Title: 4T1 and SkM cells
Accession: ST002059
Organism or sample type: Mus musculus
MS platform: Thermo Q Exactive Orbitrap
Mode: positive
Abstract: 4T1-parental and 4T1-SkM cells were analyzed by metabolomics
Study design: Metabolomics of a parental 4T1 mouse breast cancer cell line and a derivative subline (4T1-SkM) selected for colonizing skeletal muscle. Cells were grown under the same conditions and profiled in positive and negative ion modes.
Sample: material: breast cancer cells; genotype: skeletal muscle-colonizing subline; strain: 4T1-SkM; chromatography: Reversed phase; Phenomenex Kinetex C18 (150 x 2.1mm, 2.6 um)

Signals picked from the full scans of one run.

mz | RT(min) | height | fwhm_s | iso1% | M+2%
98.984 | 3.89 | 5.3e5 | 13 | - | -
68.993 | 3.90 | 1.1e6 | 3 | - | -
214.986 | 3.91 | 4.8e5 | 8 | - | -
91.505 | 3.92 | 6.2e5 | 8 | - | -
89.507 | 3.92 | 2.4e7 | 2 | - | -
77.999 | 3.92 | 7.4e5 | 3 | - | -
131.929 | 3.93 | 5.3e5 | 13 | - | -
172.956 | 3.93 | 8.9e6 | 21 | - | -
213.983 | 3.93 | 7.6e6 | 9 | - | -
174.953 | 3.93 | 2.4e6 | 16 | - | -
215.979 | 3.93 | 2.2e6 | 6 | - | -
132.102 | 3.93 | 1.5e6 | 23 | - | -
170.961 | 3.93 | 5.5e5 | 15 | - | -
117.028 | 3.94 | 1.0e6 | 9 | - | -
119.523 | 3.94 | 9.2e5 | 10 | - | -
68.993 | 3.94 | 2.3e6 | 4 | - | -
90.007 | 3.94 | 5.1e5 | 10 | - | -
318.886 | 3.95 | 1.1e6 | 11 | - | -
155.987 | 3.95 | 8.4e5 | 20 | - | -
234.956 | 3.95 | 8.2e5 | 23 | - | -
119.025 | 3.95 | 8.0e5 | 8 | - | -
154.990 | 3.95 | 1.6e8 | 20 | 4 | -
110.521 | 3.95 | 3.2e7 | 14 | - | -
89.507 | 3.95 | 2.9e7 | 4 | - | -
152.995 | 3.95 | 1.0e7 | 20 | 4 | -
138.995 | 3.95 | 9.3e6 | 8 | 4 | -
110.519 | 3.95 | 4.0e6 | 11 | - | -
90.008 | 3.95 | 1.6e6 | 6 | - | -
97.969 | 3.95 | 1.0e6 | 5 | - | -
110.020 | 3.96 | 3.5e8 | 17 | 0 | -
182.985 | 3.96 | 7.2e7 | 19 | 4 | -
196.017 | 3.96 | 2.3e7 | 13 | 5 | -
109.022 | 3.96 | 2.1e7 | 17 | - | -
130.533 | 3.96 | 7.7e6 | 16 | - | -
224.011 | 3.96 | 6.3e6 | 8 | 6 | -
328.915 | 3.96 | 3.6e6 | 6 | 7 | -
155.991 | 3.96 | 2.7e6 | 20 | - | -
194.021 | 3.96 | 1.3e6 | 10 | - | -
111.968 | 3.96 | 1.1e6 | 7 | - | -
131.035 | 3.96 | 9.4e5 | 4 | - | -
175.492 | 3.96 | 7.4e5 | 5 | - | -
157.006 | 3.96 | 5.5e5 | 5 | - | -
137.000 | 3.96 | 5.3e5 | 9 | - | -
96.961 | 3.96 | 5.0e5 | 5 | - | -
129.536 | 3.96 | 4.9e5 | 10 | - | -
180.990 | 3.96 | 3.7e6 | 19 | 6 | -
88.509 | 3.96 | 1.7e6 | 4 | - | -
200.996 | 3.96 | 1.0e6 | 20 | - | -
287.888 | 3.96 | 9.0e5 | 27 | - | -
109.524 | 3.97 | 1.4e6 | 17 | - | -
112.520 | 3.97 | 6.2e5 | 3 | - | -
77.999 | 3.98 | 1.0e6 | 9 | - | -
97.514 | 4.00 | 2.6e6 | 35 | - | -
117.028 | 4.01 | 9.4e5 | 3 | - | -
112.519 | 4.03 | 5.6e5 | 3 | - | -
113.017 | 4.04 | 8.9e5 | 13 | - | -
81.520 | 4.06 | 2.7e6 | 4 | - | -
84.057 | 4.06 | 5.9e5 | 2 | - | -
99.012 | 4.07 | 8.3e5 | 33 | - | -
115.964 | 4.07 | 6.0e5 | 3 | - | -
114.967 | 4.08 | 5.0e5 | 36 | - | -
90.507 | 4.09 | 8.7e5 | 4 | - | -
117.028 | 4.09 | 7.8e5 | 6 | - | -
89.507 | 4.10 | 2.0e7 | 3 | - | -
81.520 | 4.10 | 2.5e6 | 2 | - | -
68.993 | 4.10 | 1.6e6 | 6 | - | -
111.968 | 4.10 | 1.1e6 | 9 | - | -
88.509 | 4.10 | 1.1e6 | 4 | - | -
145.035 | 4.10 | 9.9e5 | 29 | - | -
97.969 | 4.10 | 8.1e5 | 5 | - | -
112.520 | 4.10 | 4.9e5 | 3 | - | -
201.991 | 4.10 | 4.8e5 | 9 | - | -
77.999 | 4.11 | 9.4e5 | 1 | - | -
112.967 | 4.11 | 5.4e5 | 40 | - | -
90.507 | 4.11 | 7.4e5 | 2 | - | -
81.520 | 4.12 | 2.1e6 | 3 | - | -
96.961 | 4.12 | 5.7e5 | 6 | - | -
84.057 | 4.12 | 5.4e5 | 4 | - | -
97.969 | 4.12 | 7.1e5 | 3 | - | -
168.484 | 4.12 | 5.6e5 | 10 | - | -
199.988 | 4.14 | 1.4e7 | 13 | - | -
227.982 | 4.14 | 3.0e6 | 11 | 6 | -
169.977 | 4.14 | 2.2e6 | 14 | - | -
212.012 | 4.14 | 6.4e5 | 18 | - | -
299.912 | 4.14 | 5.5e5 | 9 | - | -
135.992 | 4.14 | 5.5e5 | 12 | - | -
183.985 | 4.14 | 5.0e5 | 7 | - | -
89.507 | 4.14 | 1.6e7 | 10 | - | -
98.512 | 4.15 | 4.0e7 | 35 | 0 | -
111.984 | 4.15 | 1.7e6 | 15 | 4 | -
88.509 | 4.15 | 9.2e5 | 3 | - | -
197.992 | 4.16 | 7.7e5 | 11 | - | -
137.988 | 4.17 | 8.3e6 | 14 | - | -
128.951 | 4.17 | 4.2e6 | 15 | 2 | -
96.961 | 4.17 | 5.6e5 | 2 | - | -
114.964 | 4.17 | 5.1e5 | 36 | - | -
115.964 | 4.18 | 6.0e5 | 3 | - | -
304.891 | 4.18 | 1.3e6 | 12 | - | -
97.969 | 4.18 | 5.8e5 | 4 | - | -
200.991 | 4.18 | 5.4e5 | 10 | - | -
111.968 | 4.19 | 1.2e6 | 3 | - | -
171.993 | 4.19 | 4.9e6 | 13 | - | -
81.520 | 4.20 | 2.1e6 | 5 | - | -
276.896 | 4.20 | 8.1e5 | 14 | - | -
117.028 | 4.20 | 5.5e5 | 3 | - | -
88.509 | 4.20 | 7.2e5 | 6 | - | -
186.956 | 4.21 | 4.0e6 | 17 | - | -
90.507 | 4.21 | 6.9e5 | 4 | - | -
156.966 | 4.21 | 4.9e5 | 18 | - | -
158.961 | 4.22 | 9.2e6 | 20 | - | -
176.972 | 4.22 | 1.1e6 | 30 | - | -
130.966 | 4.22 | 7.2e5 | 29 | - | -
96.961 | 4.22 | 5.4e5 | 4 | - | -
90.507 | 4.26 | 5.3e5 | 3 | - | -
105.520 | 4.26 | 5.0e5 | 33 | - | -
111.968 | 4.27 | 1.1e6 | 18 | - | -
113.964 | 4.28 | 2.2e7 | 37 | - | -
115.964 | 4.28 | 6.8e5 | 5 | - | -
99.014 | 4.29 | 2.4e6 | 35 | - | -
81.520 | 4.29 | 1.8e6 | 2 | - | -
172.977 | 4.30 | 5.8e5 | 40 | - | -
81.520 | 4.32 | 1.4e6 | 6 | - | -
68.993 | 4.32 | 6.4e5 | 2 | - | -
141.959 | 4.35 | 7.9e6 | 42 | - | -
131.974 | 4.35 | 5.4e6 | 25 | 2 | -
99.512 | 4.35 | 1.3e6 | 32 | - | -
115.964 | 4.35 | 7.7e5 | 9 | - | -
170.985 | 4.36 | 5.4e5 | 30 | - | -
148.977 | 4.40 | 5.9e5 | 40 | - | -
159.969 | 4.50 | 3.9e6 | 30 | - | -
81.520 | 4.58 | 9.3e5 | 5 | - | -
81.520 | 4.67 | 9.7e5 | 6 | - | -
81.520 | 4.68 | 8.1e5 | 2 | - | -
81.520 | 4.93 | 1.0e6 | 6 | - | -
